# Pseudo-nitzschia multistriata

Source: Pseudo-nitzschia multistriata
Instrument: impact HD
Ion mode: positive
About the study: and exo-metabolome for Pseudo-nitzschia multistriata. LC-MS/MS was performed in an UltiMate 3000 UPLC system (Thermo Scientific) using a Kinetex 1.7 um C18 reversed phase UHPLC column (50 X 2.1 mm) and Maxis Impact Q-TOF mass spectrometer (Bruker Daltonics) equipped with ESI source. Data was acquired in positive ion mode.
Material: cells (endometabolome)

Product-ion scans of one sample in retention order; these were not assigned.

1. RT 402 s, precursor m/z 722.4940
m/z	intensity
383.129	4.4
439.196	15.8
440.201	7.2
495.261	100.0
496.265	32.7
497.270	5.3
551.328	97.1
552.331	41.7
553.333	9.3
607.391	82.0
608.393	32.1
609.398	6.5
663.454	45.4
664.459	19.2
665.463	4.1
685.439	22.3
686.438	5.0

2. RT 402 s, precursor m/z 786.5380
m/z	intensity
122.065	70.2
123.068	13.2
124.056	100.0
125.059	17.3
194.982	56.3
311.248	5.8
495.263	45.6
496.266	15.1
551.323	61.6
552.327	21.6
557.417	16.5
559.434	20.9
607.392	66.7
608.395	23.1
609.398	6.1
617.455	28.8
663.456	16.7
664.457	17.2

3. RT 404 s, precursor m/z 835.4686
m/z	intensity
173.053	4.3
325.221	9.4
399.239	10.9
609.451	100.0
610.455	43.1
611.453	8.9
831.422	4.2
832.431	15.7
833.450	13.0
835.472	7.0

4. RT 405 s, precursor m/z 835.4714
m/z	intensity
173.056	10.8
184.047	5.0
248.987	4.1
285.223	5.0
325.224	7.4
399.242	21.6
609.450	100.0
610.452	52.1
611.457	5.1
625.263	7.7
832.450	14.5
833.460	11.2

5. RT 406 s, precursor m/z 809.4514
m/z	intensity
184.050	27.8
185.052	9.4
198.953	5.7
285.228	8.7
349.210	4.4
351.225	4.8
353.255	5.1
555.228	7.3
571.209	4.7
579.226	7.7
583.435	100.0
584.437	40.8
585.449	29.4
586.457	11.1
807.438	43.8
809.447	22.4

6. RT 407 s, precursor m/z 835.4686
m/z	intensity
184.049	7.1
285.222	5.6
399.243	22.6
551.246	8.6
609.452	100.0
610.455	50.4
611.455	13.0
651.466	4.6
832.443	17.2
833.433	17.6
835.464	10.1

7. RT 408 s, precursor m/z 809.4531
m/z	intensity
184.051	54.9
185.051	8.1
211.186	5.2
267.197	5.6
349.230	5.9
555.218	10.4
579.226	22.7
579.286	7.4
583.432	100.0
584.438	32.1
585.454	47.8
586.452	13.2
807.435	50.5
809.444	20.9

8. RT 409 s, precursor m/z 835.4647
m/z	intensity
169.067	4.1
230.977	5.8
248.989	4.5
285.236	5.0
325.223	9.7
399.247	8.1
579.225	7.7
609.450	100.0
610.454	49.1
611.471	8.6
651.463	7.2
832.433	9.8
833.444	35.3
835.469	19.8

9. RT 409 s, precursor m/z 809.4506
m/z	intensity
146.126	6.8
184.050	24.5
299.190	4.5
325.229	6.8
349.221	6.6
353.258	5.9
551.248	9.4
551.318	4.5
555.218	10.5
579.215	11.3
580.237	4.6
581.245	4.8
583.431	75.3
584.442	22.0
585.447	51.9
586.452	9.5
807.433	100.0
809.450	33.3

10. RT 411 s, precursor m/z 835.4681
m/z	intensity
111.048	4.8
173.053	14.3
184.051	6.9
230.980	6.9
325.213	7.2
341.037	6.0
399.246	9.1
400.248	7.6
551.247	8.7
555.219	6.1
579.218	8.4
581.246	5.5
609.448	100.0
610.451	45.8
611.457	15.2
832.446	13.8
833.448	42.2
835.464	19.2

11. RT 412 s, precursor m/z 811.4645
m/z	intensity
198.953	8.9
248.983	7.1
325.225	12.9
345.200	8.9
349.226	5.3
551.244	8.5
577.268	5.9
579.217	10.2
583.433	56.3
584.436	35.0
585.445	100.0
586.459	41.3
587.453	6.4
625.469	5.1
807.459	5.1
808.434	26.6
809.453	21.2
811.465	19.6

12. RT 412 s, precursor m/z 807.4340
m/z	intensity
124.965	4.7
184.050	100.0
185.055	14.0
198.956	4.3
230.972	4.8
347.207	4.5
353.255	6.9
555.219	8.2
556.221	7.3
579.221	17.8
581.411	4.3
583.430	36.8
584.435	12.2
585.450	27.2
586.454	6.2
607.394	5.1
805.417	13.0
807.432	65.1

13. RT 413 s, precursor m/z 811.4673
m/z	intensity
150.069	5.2
184.049	7.4
198.954	8.4
285.228	9.3
311.246	6.4
349.223	6.2
351.245	8.9
577.265	7.7
583.435	54.0
584.433	13.7
585.449	100.0
586.452	36.7
587.459	12.7
601.260	5.5
807.447	7.3
808.432	19.6
809.444	30.5
811.465	19.2

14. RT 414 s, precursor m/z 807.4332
m/z	intensity
184.049	100.0
185.057	15.4
211.187	4.1
285.231	5.3
351.238	5.2
555.225	14.7
579.224	10.1
583.431	48.8
584.441	14.5
585.448	29.4
586.454	5.2
804.558	5.2
805.421	9.6
807.436	77.3

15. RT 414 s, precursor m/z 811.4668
m/z	intensity
123.052	5.9
184.050	5.1
230.972	5.0
309.234	4.4
311.250	6.0
341.040	8.7
351.241	12.1
353.260	5.3
580.245	5.7
583.435	33.0
584.436	10.3
585.450	100.0
586.452	31.7
587.459	7.0
807.422	9.4
808.439	24.4
809.449	28.4
811.471	19.3

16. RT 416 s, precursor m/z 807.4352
m/z	intensity
184.050	100.0
185.053	9.6
230.975	6.7
325.221	6.0
555.218	12.6
579.218	4.9
580.225	5.8
583.442	17.7
584.435	8.7
585.450	40.6
586.442	4.0
804.559	6.4
805.415	7.9
807.432	60.2

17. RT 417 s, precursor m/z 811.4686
m/z	intensity
198.950	7.4
259.202	4.9
281.118	5.4
325.221	8.0
326.221	5.4
351.236	10.2
551.235	5.7
556.222	5.4
575.248	5.6
582.438	6.0
583.432	48.6
584.441	22.7
585.448	100.0
586.451	36.4
807.429	8.0
808.440	33.8
809.443	27.1
811.460	14.9

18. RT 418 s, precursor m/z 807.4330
m/z	intensity
184.051	100.0
185.055	6.2
270.969	4.1
555.219	6.4
556.224	5.0
579.217	14.1
583.437	19.4
584.440	8.8
585.449	31.3
805.421	15.8
807.434	66.0

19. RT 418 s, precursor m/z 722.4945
m/z	intensity
439.200	18.2
495.262	100.0
496.267	30.8
497.268	5.6
549.484	7.8
551.326	97.2
552.329	39.8
553.329	10.4
607.393	68.6
608.394	33.3
609.395	8.1
663.455	39.3
664.460	15.8
685.443	16.6
686.444	4.4

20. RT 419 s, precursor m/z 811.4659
m/z	intensity
184.049	12.3
198.949	5.9
351.235	5.6
353.253	10.2
557.222	6.0
575.256	5.4
579.231	8.0
583.434	42.0
584.431	13.5
585.448	100.0
586.453	39.2
587.452	15.3
588.451	5.6
595.495	7.3
807.435	6.0
808.432	20.6
809.438	22.5
811.454	19.3

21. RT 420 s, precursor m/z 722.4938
m/z	intensity
439.197	22.8
440.204	8.4
495.263	100.0
496.266	35.1
497.269	5.2
547.478	4.4
549.482	4.3
551.328	98.3
552.330	34.5
553.331	6.9
607.392	65.1
608.394	31.4
609.397	9.1
663.458	29.3
664.456	18.6
685.437	21.6
686.434	4.9

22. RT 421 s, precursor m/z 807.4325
m/z	intensity
97.028	4.4
184.050	100.0
351.242	4.5
555.222	10.4
556.226	5.1
557.221	4.9
579.214	7.0
583.435	29.9
584.437	9.3
585.447	36.7
586.443	8.9
804.552	8.0
805.417	11.9
807.433	72.2

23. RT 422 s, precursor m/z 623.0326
m/z	intensity
269.921	5.7
289.929	6.9
329.946	6.4
331.942	12.4
351.948	8.5
373.954	8.4
393.963	20.9
413.968	14.0
415.965	13.1
455.980	11.2
475.989	22.0
477.984	38.9
478.987	5.5
540.003	95.2
541.006	10.1
558.013	42.0
559.018	5.7
623.031	100.0

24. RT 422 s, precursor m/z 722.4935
m/z	intensity
439.198	22.9
495.263	87.5
496.263	37.6
551.326	100.0
552.331	27.9
607.390	67.2
608.394	23.1
663.457	32.8
664.454	15.7
685.435	19.5

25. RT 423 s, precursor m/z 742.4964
m/z	intensity
80.011	22.3
109.070	5.2
194.981	100.0
195.990	5.4
311.249	9.3
440.203	8.4
495.259	24.1
497.277	12.6
513.253	10.6
549.480	6.3
551.326	28.5
552.331	5.9
570.321	5.8
607.388	25.0
663.453	19.7
704.441	9.1

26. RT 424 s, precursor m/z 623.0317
m/z	intensity
269.919	6.8
287.933	4.6
289.926	7.4
290.908	6.7
311.936	5.2
331.943	8.3
351.953	10.9
373.957	5.6
393.960	18.6
413.971	14.7
415.965	14.1
455.982	29.5
475.986	22.1
477.984	35.1
540.003	100.0
541.007	12.8
558.014	37.9
623.032	96.9

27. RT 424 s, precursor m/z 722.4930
m/z	intensity
439.196	14.7
440.204	6.7
495.262	83.9
496.265	27.8
497.266	7.9
547.474	4.5
551.327	100.0
552.331	34.8
553.334	8.6
607.392	72.4
608.394	40.2
609.395	6.3
663.457	43.4
664.458	20.6
665.466	4.0
685.438	13.9
686.444	4.4

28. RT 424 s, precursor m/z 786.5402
m/z	intensity
122.066	60.8
124.056	68.3
194.981	100.0
495.262	42.7
496.269	17.8
551.326	45.6
552.331	19.8
555.225	21.3
559.434	67.3
560.438	15.0
595.469	19.4
607.391	49.2
608.395	11.9
617.454	26.1
663.447	26.5
664.474	9.8
783.436	32.7
784.435	36.6

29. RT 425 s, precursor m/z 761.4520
m/z	intensity
102.094	19.1
184.050	25.2
194.979	6.1
198.954	7.4
285.231	5.8
325.224	30.3
409.204	7.1
495.260	14.8
533.232	5.7
535.430	100.0
536.437	40.7
551.251	10.9
551.333	18.0
573.476	5.2
607.390	9.9
663.449	5.2
758.623	15.1
761.451	19.6

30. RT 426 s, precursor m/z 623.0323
m/z	intensity
125.961	6.0
267.929	5.3
291.928	6.2
331.941	8.8
351.949	8.0
373.954	7.9
393.962	19.6
413.969	13.7
415.965	14.1
455.983	21.8
457.978	8.4
475.990	22.6
477.983	43.0
540.002	97.2
541.001	12.5
558.014	28.4
559.020	6.4
623.033	100.0

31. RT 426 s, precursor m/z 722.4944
m/z	intensity
439.199	17.9
440.207	4.2
495.262	92.9
496.264	34.6
549.491	9.8
551.326	100.0
552.329	33.7
553.332	5.4
607.392	72.5
608.397	29.8
609.400	6.7
663.455	39.6
664.460	17.6
665.461	6.7
685.439	23.8
686.439	4.9

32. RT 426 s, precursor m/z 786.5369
m/z	intensity
122.066	84.6
124.056	93.5
194.981	99.8
495.260	39.2
496.269	23.3
551.326	46.0
552.331	28.9
555.224	40.1
559.427	65.4
560.435	29.3
595.472	25.8
607.390	31.8
608.393	19.7
617.458	35.5
663.453	37.1
664.456	15.1
783.435	100.0
784.438	69.0

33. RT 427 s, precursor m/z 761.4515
m/z	intensity
102.094	12.3
184.049	14.4
194.980	8.7
211.190	4.8
230.974	5.6
285.230	7.1
325.225	25.0
534.243	4.3
535.430	100.0
536.436	37.6
537.444	11.6
551.246	12.1
551.324	5.6
552.333	4.9
607.397	5.3
663.450	8.5
759.620	4.6
761.444	16.0

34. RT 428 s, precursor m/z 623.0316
m/z	intensity
289.928	6.8
290.913	4.7
331.945	9.9
333.936	5.7
351.949	8.2
353.946	4.8
373.953	5.3
393.960	18.2
413.971	13.4
415.967	15.9
455.985	24.4
457.980	5.1
475.988	17.8
477.984	35.3
540.003	100.0
541.006	7.8
558.014	31.1
623.032	88.3

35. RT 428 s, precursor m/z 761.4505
m/z	intensity
184.050	16.1
325.224	22.5
495.260	5.5
535.433	100.0
536.433	30.4
537.437	6.4
551.246	17.5
551.322	7.5
663.471	5.2
758.616	8.3
761.447	12.2

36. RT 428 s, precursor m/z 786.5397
m/z	intensity
122.065	100.0
124.056	62.4
194.980	83.0
495.261	64.9
496.266	20.7
551.328	51.0
552.331	26.6
555.215	35.6
559.432	55.5
560.438	29.9
595.487	14.3
607.393	56.5
608.393	20.2
617.451	34.4
663.457	27.7
664.457	15.6
783.437	91.5
784.440	67.1

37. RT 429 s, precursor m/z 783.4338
m/z	intensity
122.065	34.4
123.061	7.0
124.056	21.2
184.051	19.4
495.261	20.3
496.274	5.8
551.328	34.4
552.327	12.1
555.220	25.8
556.223	6.9
557.410	5.5
559.429	40.2
560.435	17.5
595.477	8.0
607.393	28.2
663.457	14.5
781.409	7.8
783.433	100.0

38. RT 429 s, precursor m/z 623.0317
m/z	intensity
289.931	7.9
309.936	5.6
311.938	4.3
329.946	5.2
331.940	9.3
351.949	5.6
393.962	21.7
413.970	16.5
415.964	14.3
455.981	12.1
457.976	5.1
475.990	27.4
477.985	35.4
478.976	5.9
540.003	88.9
541.007	9.1
558.016	27.2
623.032	100.0

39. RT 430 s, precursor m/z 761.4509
m/z	intensity
102.094	8.5
184.049	9.0
325.226	21.9
535.431	100.0
536.436	29.7
551.243	12.5
551.324	7.1
663.454	4.5
758.621	5.2
761.450	6.5

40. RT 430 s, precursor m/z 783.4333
m/z	intensity
122.065	42.7
123.071	4.9
124.057	30.7
184.051	10.9
439.199	4.5
479.206	6.1
495.261	19.2
551.329	26.7
552.333	6.6
555.217	26.3
556.223	10.2
559.430	24.0
560.438	4.7
607.397	17.7
608.398	4.6
663.463	14.7
781.426	11.8
783.434	100.0

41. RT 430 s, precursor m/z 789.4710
m/z	intensity
122.066	6.7
124.057	39.1
125.061	5.0
127.092	6.5
194.981	100.0
495.265	31.3
496.268	7.1
551.327	28.3
552.330	16.5
560.435	11.9
561.439	7.7
607.390	26.8
608.391	24.5
617.456	23.7
618.460	5.2
663.448	13.7
664.459	8.0
786.425	6.7

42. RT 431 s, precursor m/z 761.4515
m/z	intensity
102.094	7.2
184.050	11.3
285.228	4.0
325.224	17.5
495.257	5.3
535.432	100.0
536.433	38.9
537.432	7.7
551.247	11.5
551.327	5.3
607.389	6.0
663.465	4.1
757.618	4.0
761.446	11.8

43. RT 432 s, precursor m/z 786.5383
m/z	intensity
122.065	70.6
124.055	62.7
194.980	58.7
495.259	36.5
496.265	12.3
551.330	45.3
552.329	21.6
555.216	37.9
559.430	30.4
560.430	11.1
595.478	14.8
607.393	64.2
608.392	20.6
617.452	19.4
663.457	31.3
664.463	11.8
783.432	100.0
784.435	48.1

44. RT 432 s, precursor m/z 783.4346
m/z	intensity
122.066	35.1
124.057	32.6
184.049	8.0
270.970	5.4
439.195	4.3
479.216	4.2
495.263	28.9
551.324	21.5
552.327	6.7
555.221	40.4
556.224	12.8
559.431	18.1
560.433	7.8
607.387	17.7
608.399	7.9
663.457	11.0
781.422	14.4
783.436	100.0

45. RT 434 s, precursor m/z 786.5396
m/z	intensity
122.066	67.5
123.066	11.0
124.057	62.3
125.060	11.1
194.980	64.8
495.261	52.5
496.267	13.0
551.329	49.2
552.332	15.9
555.224	31.9
556.225	10.5
559.435	25.8
607.390	54.2
608.392	19.1
617.458	24.1
663.452	33.0
783.432	100.0
784.434	73.8

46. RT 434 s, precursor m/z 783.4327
m/z	intensity
122.065	47.3
123.066	6.7
124.056	37.0
184.049	9.3
495.263	20.0
496.263	5.1
551.325	29.8
552.329	4.1
555.221	33.4
556.228	6.7
559.433	14.3
560.434	7.4
607.392	21.0
608.393	6.1
663.459	14.3
664.461	4.3
781.427	10.9
783.434	100.0

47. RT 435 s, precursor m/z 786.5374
m/z	intensity
122.065	62.7
124.057	58.2
194.982	49.7
273.164	7.2
439.197	9.5
495.260	17.9
551.324	44.2
552.333	16.8
555.221	35.1
556.226	12.0
559.430	18.2
607.391	42.0
608.397	20.6
617.453	16.7
663.452	21.8
664.462	8.9
783.434	100.0
784.436	49.4

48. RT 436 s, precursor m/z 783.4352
m/z	intensity
122.065	47.9
123.069	5.1
124.056	31.9
184.050	14.6
270.973	5.3
495.262	13.1
551.326	34.0
552.328	6.9
555.217	34.8
556.226	7.5
559.430	6.7
560.434	5.1
607.394	18.1
608.389	4.9
663.455	12.5
664.452	5.8
781.419	11.1
783.435	100.0

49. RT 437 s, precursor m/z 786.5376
m/z	intensity
122.065	68.0
124.056	94.5
194.981	69.7
495.263	41.8
496.272	13.1
551.327	51.0
552.329	18.2
555.219	42.6
556.226	12.8
559.435	16.1
561.446	14.7
607.394	59.4
608.391	26.1
617.453	22.8
663.458	30.7
664.462	16.8
783.434	100.0
784.438	48.1

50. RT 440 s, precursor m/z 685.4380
m/z	intensity
109.067	4.2
123.051	5.2
207.106	4.2
235.108	3.5
513.250	5.9
683.437	7.9
685.440	100.0

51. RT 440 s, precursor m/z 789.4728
m/z	intensity
122.065	14.9
124.057	83.1
194.981	100.0
285.225	8.0
439.197	14.0
495.259	36.8
496.265	21.0
551.325	61.4
552.329	24.4
561.449	33.8
562.441	13.0
607.390	44.2
608.393	28.2
617.461	19.8
618.462	8.9
663.463	31.4
664.458	23.1
789.477	14.1

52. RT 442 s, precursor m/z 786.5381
m/z	intensity
122.065	44.4
124.056	75.1
194.981	49.3
495.262	35.7
551.326	50.9
552.330	28.5
555.217	48.6
556.216	13.8
559.433	18.8
560.435	12.0
561.446	29.4
562.449	19.1
607.391	41.0
608.405	22.8
663.456	38.5
664.457	14.4
783.435	100.0
784.433	65.7

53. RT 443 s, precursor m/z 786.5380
m/z	intensity
122.066	56.1
124.056	71.2
194.981	40.1
495.261	35.6
496.263	12.0
551.327	56.1
552.333	14.1
555.218	30.3
556.221	12.4
561.444	53.0
562.451	24.0
607.396	35.4
608.394	18.9
617.451	12.2
663.453	28.0
664.458	16.5
783.432	100.0
784.438	81.5

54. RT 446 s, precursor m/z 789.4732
m/z	intensity
124.056	57.2
125.058	12.7
194.981	66.3
351.245	9.9
495.265	30.0
496.266	11.8
551.251	7.9
551.324	40.0
552.333	26.7
561.448	100.0
562.453	52.5
563.447	17.9
607.393	34.5
608.397	25.1
663.452	11.0
664.455	11.3
787.471	24.7
789.470	12.8

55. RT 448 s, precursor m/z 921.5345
m/z	intensity
567.198	5.5
583.205	8.7
593.199	8.7
594.190	4.5
612.205	4.3
624.211	4.6
625.219	100.0
626.223	50.2
627.220	41.0
628.235	8.3
639.276	5.6
640.282	5.0
642.227	9.1
643.234	31.1
644.236	15.1
645.222	17.7
903.529	8.0
905.510	5.1

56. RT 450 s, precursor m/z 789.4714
m/z	intensity
124.056	29.1
184.050	10.9
194.981	59.4
325.225	10.3
351.243	11.0
495.268	11.0
496.259	6.6
551.325	25.2
552.333	11.5
561.448	100.0
562.448	39.2
577.266	6.5
607.390	19.5
608.399	16.6
617.464	9.4
663.456	11.0
787.469	22.6
789.473	10.7

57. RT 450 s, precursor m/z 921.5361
m/z	intensity
552.273	4.2
583.207	10.2
593.196	12.4
595.208	4.7
625.219	100.0
626.226	34.2
627.221	28.0
628.227	11.7
639.291	4.7
642.227	8.0
643.234	30.9
644.240	10.8
645.222	11.7
903.527	6.8
904.532	5.9
921.535	6.7

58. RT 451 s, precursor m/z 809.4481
m/z	intensity
184.049	11.6
553.189	4.1
555.218	15.1
556.214	4.3
581.230	12.8
585.447	5.7
807.433	13.0
809.452	100.0

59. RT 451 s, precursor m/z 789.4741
m/z	intensity
124.056	28.0
194.980	27.8
325.225	9.2
351.242	7.8
495.264	21.6
496.268	5.5
551.245	5.0
551.326	11.0
552.334	13.0
561.449	100.0
562.451	40.5
563.454	9.3
577.277	5.9
603.462	5.6
607.393	13.7
608.395	5.9
663.457	11.3
787.468	13.9

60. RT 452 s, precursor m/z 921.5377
m/z	intensity
565.202	4.6
583.214	6.3
593.192	11.2
594.196	7.9
595.197	4.5
625.222	100.0
626.224	34.1
627.220	33.8
628.225	6.0
639.280	4.4
642.222	9.0
643.234	36.5
644.234	17.6
645.237	13.8
646.233	7.7
903.526	7.5
905.517	4.3
921.530	5.1

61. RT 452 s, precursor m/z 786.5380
m/z	intensity
122.067	23.4
124.056	27.6
194.982	17.5
230.976	7.5
325.226	7.7
495.261	26.1
551.327	24.8
552.330	15.3
555.217	25.0
559.438	8.0
561.447	100.0
562.451	25.9
607.390	27.5
608.392	9.1
663.455	15.4
664.462	9.4
783.432	44.2
784.439	31.5

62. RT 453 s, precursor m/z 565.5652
m/z	intensity
281.279	8.4
282.265	100.0
283.267	16.4
299.292	11.2
309.314	14.2
310.299	73.2
311.301	25.3
312.306	4.4
327.325	11.3
565.565	5.0

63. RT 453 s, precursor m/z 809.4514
m/z	intensity
184.052	12.5
299.179	4.1
351.240	5.1
495.264	4.4
555.219	14.4
581.235	7.2
582.250	5.4
583.427	5.5
585.446	13.4
807.428	10.6
809.451	100.0

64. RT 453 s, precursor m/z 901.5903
m/z	intensity
374.984	6.0
519.234	5.5
531.230	8.7
533.245	6.0
559.236	10.1
563.263	12.6
591.259	100.0
592.264	39.2
593.258	8.2
607.252	9.3
622.279	15.6
623.284	32.8
624.291	11.4
625.284	10.0
626.269	8.9
870.564	19.5
871.575	12.3
901.581	18.4

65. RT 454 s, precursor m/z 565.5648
m/z	intensity
281.281	14.4
282.265	87.5
283.268	16.0
299.292	16.0
309.313	16.1
310.297	100.0
311.301	25.9
327.325	15.3
328.327	5.3

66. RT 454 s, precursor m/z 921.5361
m/z	intensity
565.195	5.9
583.211	4.3
593.195	11.4
595.195	5.2
625.219	100.0
626.224	34.8
627.224	39.1
628.222	11.2
642.224	10.1
643.231	37.7
644.232	16.9
645.236	12.4
903.523	10.4
904.528	4.0
921.532	4.4

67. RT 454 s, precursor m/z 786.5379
m/z	intensity
122.066	18.1
124.055	52.0
194.980	9.0
351.242	12.2
495.263	30.0
496.262	12.1
551.328	30.1
552.326	15.1
555.221	13.1
556.227	9.1
561.450	100.0
562.452	39.0
607.391	32.5
608.396	11.8
663.448	19.3
664.462	11.2
783.432	51.7
784.435	31.9

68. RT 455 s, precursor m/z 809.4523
m/z	intensity
170.068	4.9
184.052	7.5
285.225	5.5
555.218	10.2
556.223	4.6
578.280	4.0
581.231	9.1
583.425	4.8
584.440	4.5
586.449	4.2
587.456	6.8
807.432	7.1
809.454	100.0

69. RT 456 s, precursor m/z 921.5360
m/z	intensity
565.195	5.9
583.210	8.7
593.193	10.1
595.188	4.9
625.222	100.0
626.224	37.9
627.222	35.0
628.222	12.3
642.229	9.9
643.231	45.9
644.233	14.4
645.234	10.8
646.235	4.5
903.524	7.0
904.528	6.6
905.524	5.5
921.533	5.4

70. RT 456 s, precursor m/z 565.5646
m/z	intensity
281.281	8.3
282.264	98.6
283.269	17.4
299.293	12.8
309.312	9.8
310.299	100.0
311.300	21.8
327.324	16.4

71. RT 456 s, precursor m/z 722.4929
m/z	intensity
439.197	14.7
495.262	95.6
496.264	35.3
547.464	5.0
551.326	100.0
552.331	38.4
553.335	6.7
607.391	86.3
608.392	30.0
609.390	7.1
663.457	46.3
664.458	21.1
665.460	6.8
685.440	10.7

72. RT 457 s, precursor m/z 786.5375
m/z	intensity
122.064	22.0
124.056	48.1
194.980	9.0
351.241	10.4
495.262	39.0
496.264	14.4
551.250	11.6
551.325	31.7
552.331	14.0
555.222	14.8
556.218	9.6
561.447	100.0
562.453	31.9
607.392	32.9
608.390	13.0
663.457	20.8
783.436	48.4
784.435	34.2

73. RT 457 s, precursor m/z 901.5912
m/z	intensity
127.009	7.8
563.265	8.1
589.253	16.8
590.249	13.6
591.261	21.4
592.265	10.0
606.252	7.5
607.253	100.0
608.261	24.0
609.270	7.8
623.281	15.3
624.257	13.9
625.266	50.8
626.258	8.8
870.565	7.6
885.563	8.8
898.493	8.2
901.596	13.6

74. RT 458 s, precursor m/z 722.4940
m/z	intensity
439.198	24.6
495.263	81.6
496.264	26.0
497.270	4.1
551.326	100.0
552.330	35.1
553.332	5.6
607.392	67.8
608.395	29.8
609.394	6.5
663.454	43.9
664.457	22.7
665.458	4.2
685.441	6.5
